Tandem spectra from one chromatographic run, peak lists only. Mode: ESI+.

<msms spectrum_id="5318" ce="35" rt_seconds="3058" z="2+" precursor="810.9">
<moz>666.1 679.8 680.5 722.7 727.7 736.4 737.0 787.9 788.5 793.5 1065.5 1164.5 1165.5 1221.6</moz>
<ab>21 52 40 25 7 100 72 17 13 12 13 27 15 11</ab>
</msms>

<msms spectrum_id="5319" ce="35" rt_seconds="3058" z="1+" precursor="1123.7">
<moz>863.6 994.6 1037.6 1065.6 1066.7 1095.7 1105.7</moz>
<ab>2 7 4 100 3 3 22</ab>
</msms>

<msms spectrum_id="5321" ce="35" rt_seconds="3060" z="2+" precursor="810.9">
<moz>666.1 679.9 680.5 722.6 736.6 787.9 788.6 793.2 994.5 1065.5 1164.5 1165.6 1221.6 1222.6</moz>
<ab>14 30 20 15 100 13 7 8 4 7 17 9 8 4</ab>
</msms>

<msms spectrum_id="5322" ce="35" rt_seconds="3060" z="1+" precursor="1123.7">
<moz>863.5 994.6 1037.7 1065.6 1066.6 1095.7 1105.7</moz>
<ab>2 7 4 100 3 3 25</ab>
</msms>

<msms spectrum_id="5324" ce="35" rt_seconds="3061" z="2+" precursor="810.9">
<moz>666.1 679.9 680.5 722.4 723.0 736.4 737.0 787.9 788.5 793.2 1065.5 1164.5 1165.6 1221.5</moz>
<ab>23 55 33 12 13 100 65 16 14 14 13 27 14 11</ab>
</msms>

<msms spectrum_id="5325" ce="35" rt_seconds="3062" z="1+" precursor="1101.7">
<moz>339.2 485.3 486.3 504.3 607.3 632.3 647.3 665.4 891.4 892.4 970.4 988.5 1043.4 1083.6</moz>
<ab>6 17 8 4 11 4 28 100 6 6 4 5 20 28</ab>
</msms>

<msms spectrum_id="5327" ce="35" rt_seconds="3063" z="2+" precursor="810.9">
<moz>666.1 679.9 680.5 722.6 727.7 736.4 737.0 787.9 788.6 793.6 1065.5 1164.5 1165.6 1221.6</moz>
<ab>20 53 32 21 7 100 64 20 12 11 12 29 14 11</ab>
</msms>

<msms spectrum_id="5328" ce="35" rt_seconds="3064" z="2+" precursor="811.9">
<moz>666.3 680.3 681.0 722.9 723.6 737.0 738.0 788.6 793.8 802.7 1066.5 1165.6 1166.6 1222.7</moz>
<ab>11 33 20 7 7 100 12 17 7 6 6 13 9 6</ab>
</msms>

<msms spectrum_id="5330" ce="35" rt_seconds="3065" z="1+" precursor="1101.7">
<moz>339.2 485.3 486.3 504.4 607.3 632.3 647.3 665.3 891.4 892.5 970.5 988.6 1043.4 1083.5</moz>
<ab>6 18 7 5 11 4 27 100 6 6 7 4 16 30</ab>
</msms>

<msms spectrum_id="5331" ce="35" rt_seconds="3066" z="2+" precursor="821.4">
<moz>668.5 677.1 682.2 682.9 733.7 739.0 799.0 804.5 812.7 1133.5 1169.5 1226.5 1246.6 1247.6</moz>
<ab>64 36 69 39 38 53 36 60 100 30 44 55 50 25</ab>
</msms>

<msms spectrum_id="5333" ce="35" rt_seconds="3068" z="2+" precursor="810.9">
<moz>666.1 679.8 680.5 722.4 723.1 736.4 737.0 787.9 788.5 793.7 1065.5 1164.5 1165.5 1221.6</moz>
<ab>20 54 39 14 11 100 68 15 16 13 12 27 15 12</ab>
</msms>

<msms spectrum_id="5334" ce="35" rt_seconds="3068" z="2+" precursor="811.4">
<moz>665.9 666.6 679.9 680.5 722.7 736.7 737.5 787.9 788.6 793.3 1065.5 1164.5 1165.6 1221.6</moz>
<ab>6 9 24 32 13 100 15 7 16 7 6 14 12 7</ab>
</msms>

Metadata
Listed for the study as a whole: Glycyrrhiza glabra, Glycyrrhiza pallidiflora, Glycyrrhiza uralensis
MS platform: LTQ-FT (Thermo Fisher Scientific)
Sample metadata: organism: Glycyrrhiza glabra; isolate: KDRI2022_SE34_GG0001; tissue: leaf
Data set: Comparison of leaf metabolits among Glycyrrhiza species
